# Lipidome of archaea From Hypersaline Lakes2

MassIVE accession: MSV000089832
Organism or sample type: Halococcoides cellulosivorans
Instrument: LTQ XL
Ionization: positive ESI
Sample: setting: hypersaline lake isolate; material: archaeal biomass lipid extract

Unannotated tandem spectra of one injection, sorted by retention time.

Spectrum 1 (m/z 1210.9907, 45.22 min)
1208.9310 80 | 1194.7982 608 | 1193.7971 999 | 1193.1292 233 | 1191.7710 146 | 943.7053 45 | 661.4271 49 | 529.4216 42 | 485.4222 42 | 441.3919 38 | 383.2758 45 | 353.3073 46 | 339.3567 46 | 309.2834 53

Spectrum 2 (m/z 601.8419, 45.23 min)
593.6534 535 | 593.0287 999 | 584.3188 37 | 571.1926 38 | 549.7130 37 | 548.9922 37 | 481.0871 244 | 407.7235 38 | 386.1179 36 | 363.9820 57 | 342.0179 59 | 295.7518 35 | 273.8930 36 | 251.8011 44

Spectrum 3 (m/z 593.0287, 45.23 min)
571.1577 233 | 548.9964 138 | 481.0373 999 | 472.3696 179 | 407.9402 152 | 385.8889 97 | 364.0000 224 | 341.7814 133 | 319.7254 128 | 273.8627 166 | 229.7439 204 | 221.1450 114 | 177.1937 116 | 133.1501 97

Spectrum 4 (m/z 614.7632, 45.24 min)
607.1873 68 | 606.1258 999 | 605.1529 87 | 597.5762 36 | 562.6381 33 | 481.6714 162 | 480.8626 184 | 472.2913 34 | 421.0878 32 | 398.7534 39 | 376.7611 38 | 354.7371 33 | 317.8232 30 | 273.8288 52

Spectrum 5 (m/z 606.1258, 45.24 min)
584.1129 101 | 562.1802 172 | 481.0387 999 | 472.4453 223 | 420.8820 87 | 383.2638 80 | 376.9332 135 | 295.7679 114 | 273.7349 93 | 251.8270 178 | 229.7643 128 | 221.2402 115 | 199.1867 86 | 177.1512 88

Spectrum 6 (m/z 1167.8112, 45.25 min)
1079.7465 825 | 943.6320 847 | 929.6013 541 | 793.5405 762 | 664.8552 603 | 661.4453 850 | 617.3528 824 | 529.2767 932 | 489.9147 463 | 485.3514 435 | 445.4880 473 | 357.2865 999 | 353.3817 592 | 309.2714 620

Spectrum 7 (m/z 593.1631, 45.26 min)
585.2452 178 | 584.1644 447 | 571.0605 148 | 549.7158 107 | 481.0217 999 | 472.4129 200 | 363.9678 204 | 341.9257 266 | 319.9250 176 | 309.2429 139 | 295.8318 121 | 265.2462 113 | 251.7649 169 | 221.2593 243

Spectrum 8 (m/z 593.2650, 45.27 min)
571.1607 125 | 549.1450 180 | 481.1386 999 | 472.2392 199 | 385.8727 166 | 363.8887 256 | 357.2345 106 | 341.7835 252 | 319.8702 135 | 313.3605 101 | 273.7779 162 | 229.8211 174 | 221.1486 134 | 133.1056 107

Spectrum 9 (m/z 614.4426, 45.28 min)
607.1284 70 | 606.1244 999 | 604.9771 107 | 603.5406 46 | 597.7044 59 | 562.0762 70 | 481.9652 44 | 481.0783 479 | 472.2297 49 | 420.9910 50 | 376.9750 71 | 273.8048 74 | 251.7361 71 | 221.1955 41

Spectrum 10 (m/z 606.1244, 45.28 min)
584.1945 109 | 561.8759 75 | 481.0113 999 | 472.2716 76 | 420.7396 64 | 376.9583 149 | 354.8157 84 | 339.1868 64 | 295.6888 126 | 273.6996 123 | 265.2316 68 | 243.2302 65 | 229.7799 143 | 133.1131 83

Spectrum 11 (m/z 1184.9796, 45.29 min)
1169.8345 146 | 1168.6956 608 | 1167.8090 999 | 1167.1915 82 | 661.4216 64 | 573.3879 36 | 529.2637 52 | 485.2899 50 | 441.3445 43 | 357.1611 67 | 353.2829 63 | 313.2854 50 | 309.2762 64 | 265.1972 38

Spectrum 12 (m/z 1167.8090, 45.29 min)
1124.9427 523 | 1123.6824 999 | 1079.6893 755 | 943.9108 528 | 859.7134 603 | 841.6011 590 | 621.4034 529 | 617.3813 727 | 573.4765 671 | 529.3376 641 | 485.5680 596 | 357.2733 888 | 353.2972 579 | 309.2361 641

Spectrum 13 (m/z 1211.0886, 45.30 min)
1208.8712 139 | 1195.8220 61 | 1194.8707 620 | 1193.9084 999 | 1193.2921 280 | 1191.7090 207 | 943.6873 50 | 749.5042 48 | 705.4562 39 | 661.4310 42 | 485.5637 54 | 397.2033 61 | 353.1697 40 | 309.3068 47

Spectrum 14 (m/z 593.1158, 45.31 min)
571.1805 359 | 549.0795 310 | 481.4761 365 | 480.7890 999 | 472.3173 272 | 363.9111 332 | 357.3465 149 | 341.8293 327 | 319.9572 170 | 295.7292 160 | 273.8119 169 | 229.7690 185 | 221.1562 185 | 177.1059 158

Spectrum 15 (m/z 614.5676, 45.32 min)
606.6959 337 | 605.8497 999 | 603.7324 77 | 597.6430 40 | 584.2411 61 | 562.2080 75 | 482.0425 70 | 481.1087 513 | 399.1057 63 | 383.2592 36 | 376.9814 70 | 295.8267 62 | 273.9274 75 | 229.8245 61

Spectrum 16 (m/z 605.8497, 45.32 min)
584.1011 104 | 562.1038 124 | 481.0473 999 | 472.3404 180 | 398.7754 111 | 376.8296 104 | 354.9717 115 | 317.7762 118 | 309.1888 85 | 251.7353 208 | 221.2157 188 | 207.7630 164 | 177.1895 97 | 133.1627 101

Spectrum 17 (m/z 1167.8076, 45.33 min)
1124.9368 520 | 1124.0541 676 | 1079.7893 608 | 943.5981 999 | 837.5778 820 | 793.5225 584 | 749.6157 475 | 661.4894 979 | 529.4671 693 | 485.2941 744 | 397.1851 771 | 353.2465 534 | 313.3188 638 | 309.2789 684

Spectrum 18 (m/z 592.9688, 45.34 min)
584.7122 214 | 583.8649 250 | 571.1852 205 | 481.0764 999 | 472.2896 133 | 363.9421 244 | 357.2871 122 | 341.7232 173 | 273.9075 184 | 251.7403 143 | 229.7971 146 | 221.2519 196 | 177.1980 133 | 133.1110 143

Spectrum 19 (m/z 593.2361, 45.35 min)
571.1838 112 | 549.1785 113 | 481.0594 999 | 472.4762 309 | 407.8095 115 | 363.7647 174 | 357.3104 107 | 341.7924 179 | 309.3018 112 | 295.6946 110 | 273.7372 189 | 251.7412 191 | 229.8915 193 | 221.1495 175

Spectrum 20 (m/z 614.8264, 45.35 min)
607.1744 105 | 606.1231 999 | 605.1296 94 | 604.1052 33 | 597.6104 43 | 584.2293 40 | 562.2578 53 | 482.0636 52 | 481.0965 383 | 399.0078 35 | 377.0711 40 | 273.8215 65 | 251.7464 50 | 177.2109 36

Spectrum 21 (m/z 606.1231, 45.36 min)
584.2601 100 | 562.0675 110 | 481.0804 999 | 472.4754 150 | 383.4551 86 | 376.9277 87 | 354.6999 61 | 339.3657 73 | 295.7558 64 | 265.3155 80 | 251.7904 151 | 229.8592 191 | 221.2681 88 | 199.2552 80

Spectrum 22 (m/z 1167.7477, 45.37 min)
1123.6541 568 | 1079.5229 492 | 991.8094 489 | 943.6179 663 | 749.4945 554 | 705.2160 635 | 618.6760 350 | 573.3942 549 | 485.3610 605 | 441.2762 500 | 397.3518 378 | 357.3864 999 | 313.3421 500 | 309.3860 476

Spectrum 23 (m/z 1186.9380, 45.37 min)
1170.8679 40 | 1169.8552 185 | 1168.7817 570 | 1167.7959 999 | 943.5771 38 | 705.5130 33 | 573.4307 41 | 529.3068 35 | 397.2737 42 | 357.3428 54 | 353.3726 33 | 313.3789 31 | 309.3542 47 | 265.2652 42

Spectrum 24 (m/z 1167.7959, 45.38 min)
1124.7412 524 | 1123.6033 443 | 1079.6433 741 | 973.8577 310 | 943.6006 944 | 705.6152 318 | 617.5057 326 | 573.5423 419 | 529.4288 775 | 485.3765 704 | 441.3668 298 | 397.3169 999 | 313.2618 566 | 265.2972 317

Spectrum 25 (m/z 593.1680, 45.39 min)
571.1898 151 | 549.0585 131 | 481.0208 999 | 472.3322 197 | 385.9344 140 | 363.9436 287 | 357.3501 129 | 341.9514 285 | 319.8402 194 | 273.8119 151 | 229.8459 107 | 221.2366 179 | 177.1218 106 | 133.1401 123

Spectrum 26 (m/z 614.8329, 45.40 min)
607.1966 86 | 606.1870 999 | 605.0852 142 | 603.9501 44 | 597.6154 37 | 562.2862 52 | 481.5785 159 | 480.8789 229 | 472.2492 41 | 377.0940 49 | 354.9398 35 | 339.4205 40 | 273.7617 62 | 251.8548 49

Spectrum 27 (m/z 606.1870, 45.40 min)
584.1683 133 | 561.9167 92 | 491.8116 80 | 481.9318 64 | 481.0058 999 | 472.4061 193 | 398.8075 60 | 376.8203 117 | 354.9851 99 | 295.7034 90 | 243.1599 59 | 221.2177 139 | 177.1909 78 | 133.0871 61

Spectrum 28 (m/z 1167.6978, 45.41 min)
1124.9688 411 | 1123.8401 526 | 1079.7671 283 | 943.7398 999 | 859.4608 350 | 749.4563 321 | 661.5152 314 | 573.2282 446 | 529.3687 347 | 485.3501 686 | 397.3513 632 | 357.3549 905 | 313.1614 391 | 309.2823 598

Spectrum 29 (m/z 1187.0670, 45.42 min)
1170.7913 33 | 1169.7935 192 | 1168.8545 607 | 1167.7742 999 | 943.7618 29 | 573.3210 31 | 529.3652 29 | 485.4625 29 | 441.3016 32 | 397.3868 31 | 357.2719 47 | 353.3275 38 | 313.3780 43 | 309.2582 43

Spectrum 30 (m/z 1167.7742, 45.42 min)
1123.7620 953 | 1079.6772 619 | 943.5569 915 | 815.7025 498 | 705.5436 487 | 661.4835 668 | 577.3936 482 | 573.4421 999 | 529.4564 788 | 485.4147 542 | 441.2831 839 | 397.3063 595 | 353.2751 624 | 309.3638 640

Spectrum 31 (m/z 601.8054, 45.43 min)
593.6821 503 | 592.9677 999 | 584.2559 40 | 571.2306 36 | 549.1119 54 | 481.1371 225 | 407.6762 34 | 385.8597 38 | 363.9550 60 | 357.2766 32 | 341.9842 51 | 295.8849 28 | 273.7015 31 | 251.7978 38

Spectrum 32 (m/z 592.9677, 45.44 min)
571.2122 147 | 549.1012 130 | 480.9579 999 | 472.3878 123 | 385.9689 123 | 363.7735 171 | 357.2982 96 | 341.9086 310 | 295.6855 128 | 273.8896 125 | 251.7798 141 | 221.1736 126 | 207.8100 97 | 177.1413 135

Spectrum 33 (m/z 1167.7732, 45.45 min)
1123.6907 618 | 1080.9191 239 | 1079.7368 515 | 943.6089 999 | 793.6302 339 | 617.4034 279 | 573.5671 330 | 485.4999 294 | 397.2599 667 | 357.3084 403 | 353.3054 339 | 313.3137 299 | 309.3077 396 | 265.1967 318

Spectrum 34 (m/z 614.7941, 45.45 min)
607.1580 104 | 606.0786 999 | 604.9052 127 | 603.7062 40 | 597.5780 48 | 562.2875 42 | 480.9162 264 | 472.0958 51 | 398.6922 35 | 377.1820 52 | 354.8751 36 | 317.8071 50 | 273.8455 62 | 251.8000 47

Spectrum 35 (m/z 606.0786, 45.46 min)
584.0015 75 | 562.1071 72 | 481.9166 81 | 480.9897 999 | 472.5182 230 | 376.7308 72 | 355.0048 114 | 295.7547 99 | 265.2560 65 | 251.7421 161 | 221.1215 154 | 207.7576 80 | 177.2209 111 | 133.1770 68

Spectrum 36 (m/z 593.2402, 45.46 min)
585.2099 229 | 584.2133 353 | 571.2288 226 | 481.0576 999 | 472.5246 296 | 385.9383 162 | 363.9534 203 | 341.8017 171 | 319.9413 162 | 309.3572 167 | 273.8580 170 | 251.7350 195 | 221.2224 181 | 177.1804 168

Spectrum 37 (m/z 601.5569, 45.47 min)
593.6533 527 | 592.9921 999 | 584.2824 49 | 571.2513 43 | 482.0456 41 | 481.1256 329 | 407.9928 44 | 385.9580 53 | 363.9408 77 | 342.0430 50 | 295.8018 50 | 273.8338 59 | 251.8018 51 | 229.8300 36

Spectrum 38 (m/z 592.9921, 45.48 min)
571.1313 173 | 548.9467 151 | 481.0498 999 | 472.3876 225 | 386.0085 122 | 363.8965 244 | 341.7826 271 | 319.7808 119 | 313.2269 131 | 273.7333 200 | 265.2108 119 | 251.7578 212 | 221.2689 168 | 177.1419 148

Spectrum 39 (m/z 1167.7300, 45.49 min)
1123.8740 694 | 1035.7959 748 | 944.6556 500 | 943.6747 999 | 705.5800 677 | 661.5345 909 | 573.4359 595 | 529.4051 881 | 489.4591 687 | 486.5173 851 | 443.5298 523 | 441.4392 569 | 357.3526 505 | 309.2100 826

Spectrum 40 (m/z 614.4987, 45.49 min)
607.1783 97 | 606.0927 999 | 605.0251 192 | 603.6841 153 | 597.6443 60 | 481.5585 197 | 480.9023 363 | 472.5372 53 | 398.7039 49 | 376.9766 78 | 295.8679 67 | 273.8282 79 | 251.7393 75 | 177.0939 52

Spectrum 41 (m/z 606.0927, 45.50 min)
584.2636 99 | 561.8958 57 | 481.0136 999 | 473.0396 52 | 472.2852 111 | 399.1327 66 | 376.7483 126 | 353.0820 67 | 265.1978 52 | 251.8839 144 | 251.0050 56 | 229.7767 146 | 177.1546 67 | 133.1426 66

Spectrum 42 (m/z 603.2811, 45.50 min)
595.2652 20 | 594.5457 44 | 593.7073 798 | 592.9501 999 | 571.2175 23 | 481.1207 137 | 407.7153 18 | 386.1650 22 | 363.9691 30 | 342.0015 21 | 317.7313 24 | 295.8186 18 | 273.7888 23 | 251.8498 26

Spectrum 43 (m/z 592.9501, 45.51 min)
571.2041 158 | 549.1088 142 | 481.0554 999 | 472.3488 199 | 385.9662 138 | 363.7278 150 | 357.2927 121 | 341.9873 273 | 319.8581 130 | 313.3352 123 | 295.8525 135 | 273.7149 119 | 265.3188 135 | 221.2497 170

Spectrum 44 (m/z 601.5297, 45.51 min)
593.6610 549 | 592.9031 999 | 584.3834 33 | 571.2921 45 | 549.0914 60 | 481.0884 298 | 407.8777 56 | 385.7483 43 | 363.9989 60 | 357.2250 37 | 341.7757 34 | 313.2356 30 | 273.8275 53 | 133.0733 30

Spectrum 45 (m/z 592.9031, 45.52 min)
571.0726 150 | 481.0307 999 | 472.5329 220 | 385.8375 106 | 363.7530 276 | 357.2967 117 | 341.8345 216 | 319.9351 127 | 273.7584 167 | 251.8469 196 | 229.7885 195 | 221.2585 154 | 207.7859 165 | 199.2436 109

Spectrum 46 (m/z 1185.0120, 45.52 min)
1169.8391 133 | 1168.7783 635 | 1167.7598 999 | 1167.1194 67 | 943.6518 54 | 705.5382 46 | 617.4149 43 | 573.4747 45 | 485.3481 40 | 441.3655 38 | 357.3451 49 | 353.3577 52 | 313.3809 44 | 309.3207 58

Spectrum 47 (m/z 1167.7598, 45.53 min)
1123.5851 951 | 1079.8046 807 | 947.9680 555 | 943.5506 697 | 841.6589 587 | 753.3697 839 | 749.5557 599 | 705.3236 559 | 661.4150 996 | 617.5176 940 | 573.5428 999 | 397.2933 772 | 357.3306 737 | 353.4137 771

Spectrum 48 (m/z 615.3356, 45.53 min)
607.1360 156 | 606.1611 999 | 604.8931 111 | 597.4570 23 | 562.1834 21 | 481.9815 33 | 481.0971 232 | 406.2994 40 | 398.9566 26 | 376.8672 36 | 355.0271 22 | 295.7474 33 | 273.6942 29 | 251.8455 29

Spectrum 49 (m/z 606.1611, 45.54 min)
591.5349 50 | 583.9418 104 | 561.9319 92 | 482.0348 85 | 481.0393 999 | 398.8409 45 | 383.3419 47 | 376.7207 83 | 354.7134 131 | 265.2368 53 | 251.7455 160 | 243.1428 49 | 221.2350 113 | 133.1232 104

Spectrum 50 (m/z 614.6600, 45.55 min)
607.2106 95 | 606.0917 999 | 604.9493 165 | 603.7242 106 | 597.7407 52 | 584.3248 51 | 562.2681 58 | 481.5014 189 | 480.8798 267 | 472.3077 47 | 398.9385 46 | 377.0652 66 | 339.3849 49 | 251.7440 64

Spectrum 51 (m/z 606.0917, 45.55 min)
584.0767 131 | 562.0923 200 | 481.3890 378 | 480.7751 999 | 472.4790 286 | 355.0839 147 | 339.2018 90 | 265.2326 98 | 251.7289 259 | 243.2493 108 | 229.7592 238 | 229.0742 90 | 221.1418 214 | 177.2007 123

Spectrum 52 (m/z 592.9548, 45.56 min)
571.1263 156 | 548.9621 160 | 480.9890 999 | 472.4017 233 | 363.9916 267 | 341.7632 244 | 319.6950 99 | 313.3527 121 | 273.7306 157 | 251.7350 200 | 243.1752 106 | 229.7422 189 | 177.2295 113 | 133.1432 99

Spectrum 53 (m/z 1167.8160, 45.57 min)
1125.0687 511 | 1123.7231 409 | 1079.7217 652 | 944.8311 944 | 943.6677 682 | 705.4620 590 | 617.4487 866 | 573.2982 547 | 529.2604 669 | 485.3110 737 | 441.2713 533 | 357.3790 999 | 313.2451 424 | 309.3408 708

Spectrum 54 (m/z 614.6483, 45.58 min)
606.6929 533 | 605.9619 999 | 605.2032 311 | 604.1465 114 | 603.3979 113 | 597.2750 93 | 562.1276 79 | 482.0552 85 | 481.0359 648 | 376.7612 68 | 354.9009 70 | 295.8970 67 | 273.8109 116 | 251.7983 97

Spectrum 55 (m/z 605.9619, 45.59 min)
583.8588 73 | 562.1002 117 | 491.3423 121 | 481.0066 999 | 472.4224 234 | 399.0725 111 | 354.8235 85 | 295.6761 105 | 273.7885 71 | 265.1462 98 | 251.8819 182 | 243.2019 93 | 221.2559 236 | 207.8753 78

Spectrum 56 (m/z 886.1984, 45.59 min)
884.6978 56 | 883.7321 135 | 880.0760 43 | 869.5759 999 | 867.8755 147 | 866.8265 50 | 866.0003 46 | 709.5971 105 | 690.8661 49 | 611.3521 62 | 610.3488 51 | 609.3735 177 | 363.1721 86 | 235.1150 65

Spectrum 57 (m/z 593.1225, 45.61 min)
571.0407 194 | 549.7109 102 | 548.9419 184 | 480.9551 999 | 472.3485 228 | 385.9662 125 | 363.7399 231 | 357.2292 131 | 341.8173 322 | 319.7746 156 | 295.6786 100 | 251.8549 260 | 221.1307 237 | 177.2124 128

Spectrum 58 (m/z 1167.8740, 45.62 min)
1124.8147 266 | 1123.9286 405 | 944.6101 412 | 943.5300 415 | 881.6445 289 | 753.5368 320 | 705.3654 602 | 617.3057 684 | 529.1933 419 | 485.4376 604 | 441.4939 350 | 357.4099 999 | 353.2553 254 | 309.2971 659

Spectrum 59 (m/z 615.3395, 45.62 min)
607.5760 51 | 606.6808 620 | 605.9101 999 | 604.9178 199 | 597.4356 48 | 579.7418 39 | 562.1775 50 | 482.0807 65 | 481.1150 358 | 472.5274 39 | 376.9841 44 | 295.8180 67 | 273.8398 60 | 251.7972 40

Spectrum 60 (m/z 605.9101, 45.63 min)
584.1652 113 | 561.9050 62 | 482.1770 53 | 481.0392 999 | 472.4822 312 | 398.7916 52 | 376.7299 73 | 355.0545 59 | 295.8572 83 | 251.8323 164 | 243.3014 58 | 221.1016 121 | 199.2088 73 | 133.1429 58

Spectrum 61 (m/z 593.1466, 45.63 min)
584.7638 753 | 584.0185 470 | 583.3422 191 | 575.3336 291 | 571.0984 271 | 549.1818 337 | 481.5392 607 | 480.8051 999 | 472.2652 226 | 459.0075 322 | 363.9999 282 | 341.9164 359 | 309.3538 347 | 273.9023 291

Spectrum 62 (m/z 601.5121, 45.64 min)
593.7381 352 | 593.0787 999 | 584.2204 38 | 571.2858 49 | 549.6401 36 | 548.9450 38 | 482.0062 49 | 481.0621 269 | 407.7357 43 | 386.0053 49 | 363.7343 39 | 341.9530 60 | 295.8045 33 | 251.7834 35

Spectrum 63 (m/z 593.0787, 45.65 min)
571.1563 265 | 549.1646 292 | 481.5326 240 | 480.9025 999 | 363.7763 260 | 357.2840 141 | 341.8375 284 | 313.3616 210 | 273.7701 212 | 251.7282 223 | 229.7711 235 | 221.2472 403 | 177.1517 140 | 133.1684 148

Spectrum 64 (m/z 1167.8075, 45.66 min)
1123.8368 999 | 1079.7821 743 | 1017.3652 405 | 991.7740 400 | 948.0656 381 | 943.6234 828 | 797.6799 380 | 793.5786 504 | 771.3031 384 | 749.5829 472 | 485.3913 644 | 441.4492 522 | 357.2917 772 | 353.2195 785

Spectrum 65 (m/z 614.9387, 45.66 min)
607.1452 138 | 606.1406 999 | 605.0771 195 | 604.0235 42 | 597.6613 51 | 562.1437 47 | 481.0952 325 | 472.1087 45 | 421.1159 48 | 406.3177 48 | 295.7203 39 | 273.8838 50 | 251.8206 38 | 231.2418 36

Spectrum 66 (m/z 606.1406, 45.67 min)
584.1105 206 | 561.7324 105 | 480.8970 999 | 473.0451 179 | 472.2795 336 | 376.8988 126 | 354.8570 133 | 339.4098 77 | 295.9232 80 | 273.7248 193 | 265.2857 127 | 243.3006 134 | 221.1386 253 | 177.1406 103

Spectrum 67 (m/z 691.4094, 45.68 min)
673.5004 999 | 671.5182 47 | 659.4311 202 | 655.5800 184 | 641.4859 50 | 505.5367 63 | 249.1529 207 | 231.1046 29 | 187.0045 161

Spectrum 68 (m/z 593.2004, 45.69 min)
570.9454 122 | 549.0617 284 | 480.9738 999 | 472.3817 186 | 386.0304 117 | 363.7378 227 | 357.3226 105 | 341.9550 358 | 319.7802 140 | 273.6994 183 | 265.1497 109 | 251.8197 212 | 221.2004 177 | 177.1651 132

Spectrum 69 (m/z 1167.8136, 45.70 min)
1124.0096 370 | 1079.4399 409 | 943.6242 760 | 929.3948 572 | 903.4333 432 | 617.4892 441 | 529.3075 387 | 485.5091 782 | 441.2974 999 | 397.0949 569 | 357.3517 817 | 353.3539 507 | 313.3573 608 | 309.2265 462

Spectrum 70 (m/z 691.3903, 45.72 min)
673.5026 999 | 671.4985 38 | 659.5359 277 | 655.5313 155 | 653.6849 10 | 641.3492 54 | 505.4543 88 | 249.1133 229 | 231.0623 17 | 187.0814 201

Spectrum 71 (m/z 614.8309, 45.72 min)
607.1727 161 | 606.2181 999 | 605.0724 213 | 603.8935 54 | 597.7577 52 | 595.0795 40 | 579.6578 58 | 562.2924 50 | 481.9162 47 | 481.0365 365 | 406.3045 72 | 377.0198 49 | 251.7867 58 | 231.2003 45

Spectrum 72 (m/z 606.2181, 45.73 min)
584.1519 109 | 562.4355 236 | 481.0064 999 | 472.4339 249 | 458.7195 70 | 376.7300 80 | 355.1089 84 | 339.3523 104 | 309.3496 72 | 295.8465 77 | 265.2546 155 | 243.1682 71 | 221.1442 149 | 177.2018 88

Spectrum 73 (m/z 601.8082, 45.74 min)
593.7125 450 | 593.0195 999 | 549.2194 51 | 481.5821 142 | 480.8376 146 | 472.2049 33 | 407.9500 44 | 385.7557 31 | 364.0034 51 | 341.9745 54 | 295.8206 40 | 273.8950 41 | 251.7856 35 | 221.1617 28

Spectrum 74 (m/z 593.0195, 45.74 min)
571.1412 240 | 548.9742 179 | 481.0129 999 | 472.2836 280 | 385.7644 199 | 363.8857 315 | 357.2961 160 | 341.9049 336 | 319.8889 195 | 295.7173 149 | 251.7813 201 | 229.9337 245 | 221.2482 289 | 177.1131 141

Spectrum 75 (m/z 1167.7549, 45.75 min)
1079.6289 382 | 1036.0300 555 | 943.5823 719 | 661.4600 604 | 617.4696 310 | 573.2872 393 | 533.2447 352 | 530.3083 380 | 529.3077 999 | 459.3333 302 | 441.3410 340 | 397.2833 604 | 357.0337 570 | 353.2653 638

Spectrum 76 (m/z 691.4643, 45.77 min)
673.4980 999 | 672.5076 40 | 671.5439 42 | 659.4807 222 | 658.8477 28 | 657.5481 14 | 655.4885 153 | 653.6281 14 | 641.3699 60 | 505.4664 80 | 249.0992 198 | 231.1158 38 | 187.1452 174

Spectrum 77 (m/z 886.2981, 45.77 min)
869.6921 999 | 868.6194 70 | 867.6548 54 | 866.9133 61 | 709.5898 59 | 691.5303 74 | 639.4780 45 | 638.4111 53 | 611.2969 77 | 610.3354 183 | 609.3206 400 | 541.3051 76 | 363.1960 282 | 235.1110 77

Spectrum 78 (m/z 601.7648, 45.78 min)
593.6262 484 | 593.0032 999 | 584.2608 39 | 571.1867 40 | 548.8814 31 | 482.0446 31 | 481.0637 251 | 406.4742 33 | 386.0424 47 | 363.9644 68 | 357.2915 32 | 341.7142 31 | 295.7198 32 | 273.7751 50

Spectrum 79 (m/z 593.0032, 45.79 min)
571.1410 138 | 481.0890 999 | 472.4798 187 | 459.1170 64 | 385.8056 65 | 363.9119 164 | 357.2600 120 | 341.9557 190 | 319.8804 112 | 313.1954 94 | 295.7922 98 | 199.1963 61 | 177.1748 65 | 133.1111 84

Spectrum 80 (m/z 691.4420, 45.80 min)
673.4055 999 | 672.7433 83 | 671.4261 102 | 659.4217 273 | 657.5988 13 | 655.6323 179 | 654.4881 10 | 641.4987 41 | 505.3691 97 | 249.0534 214 | 231.0860 32 | 187.1204 222

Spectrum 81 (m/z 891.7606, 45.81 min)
873.7478 26 | 872.7288 20 | 871.6429 54 | 859.5065 13 | 715.5858 47 | 714.5095 327 | 713.5248 999 | 712.6626 77 | 711.5468 134 | 644.5394 16 | 643.5161 58 | 541.2341 34 | 363.2085 28 | 341.1470 14

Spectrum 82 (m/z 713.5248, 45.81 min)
711.4581 396 | 696.5263 134 | 695.5825 546 | 682.5829 132 | 681.4818 395 | 601.4674 250 | 528.5964 193 | 527.4610 999 | 525.4533 142 | 465.5442 65 | 362.9987 282 | 289.1577 112 | 271.1269 679 | 209.0579 337

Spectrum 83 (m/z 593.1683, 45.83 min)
571.1975 160 | 548.9732 124 | 480.9674 999 | 472.5537 174 | 385.9361 193 | 363.8263 124 | 357.3532 93 | 341.9496 257 | 319.7690 93 | 313.3314 102 | 295.7782 107 | 273.7327 172 | 221.2010 157 | 177.1470 95

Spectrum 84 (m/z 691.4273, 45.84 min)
674.3124 15 | 673.4321 999 | 671.5331 61 | 659.5241 305 | 655.5660 162 | 641.2999 37 | 505.5736 111 | 503.3544 13 | 249.0602 225 | 231.0196 28 | 216.8989 13 | 187.1336 226 | 169.0478 11

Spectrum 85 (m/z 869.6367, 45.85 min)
850.7375 121 | 849.6971 129 | 840.0414 85 | 589.4235 779 | 572.2329 112 | 571.3763 999 | 515.3111 620 | 436.4870 94 | 435.4150 410 | 357.3228 180 | 322.1116 68 | 235.1107 736 | 217.0240 131 | 197.2269 115

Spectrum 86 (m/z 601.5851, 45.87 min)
594.1641 57 | 593.1398 999 | 591.7895 42 | 584.6312 28 | 571.7017 26 | 549.2054 44 | 481.5793 104 | 480.8348 102 | 406.4817 32 | 363.8206 26 | 341.9614 39 | 317.8654 25 | 273.8624 31 | 221.2301 26

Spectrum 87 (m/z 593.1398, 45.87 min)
570.9660 147 | 549.0693 172 | 481.4398 345 | 480.8120 999 | 472.4777 271 | 385.7611 119 | 363.8764 263 | 341.8677 283 | 319.8406 179 | 265.1676 108 | 251.7160 310 | 221.1979 256 | 177.1381 118 | 133.1580 127

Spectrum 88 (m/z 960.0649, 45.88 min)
957.7917 16 | 942.7870 35 | 941.7538 287 | 940.7830 843 | 939.7300 999 | 723.6476 12 | 235.0879 70 | 217.0324 19

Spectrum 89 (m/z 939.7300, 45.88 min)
659.4157 336 | 641.4772 200 | 589.3539 275 | 585.3947 121 | 572.2950 195 | 571.4128 999 | 515.3927 193 | 505.4329 157 | 436.4317 108 | 435.4706 493 | 408.3587 124 | 355.3032 134 | 234.9790 637 | 217.1226 214

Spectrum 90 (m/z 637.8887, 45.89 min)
629.6773 500 | 628.9924 999 | 620.5594 43 | 619.7945 40 | 618.8799 41 | 607.2056 64 | 585.6490 90 | 503.9638 48 | 503.1152 395 | 399.7905 66 | 385.3813 50 | 377.8678 70 | 355.9450 68 | 273.8110 75

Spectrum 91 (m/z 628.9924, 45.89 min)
606.9699 181 | 584.9890 193 | 503.0659 999 | 494.3897 216 | 399.7382 131 | 385.4380 86 | 377.7857 195 | 355.7112 309 | 333.7394 113 | 273.8329 168 | 251.7710 247 | 229.8204 212 | 221.2305 260 | 177.1463 105
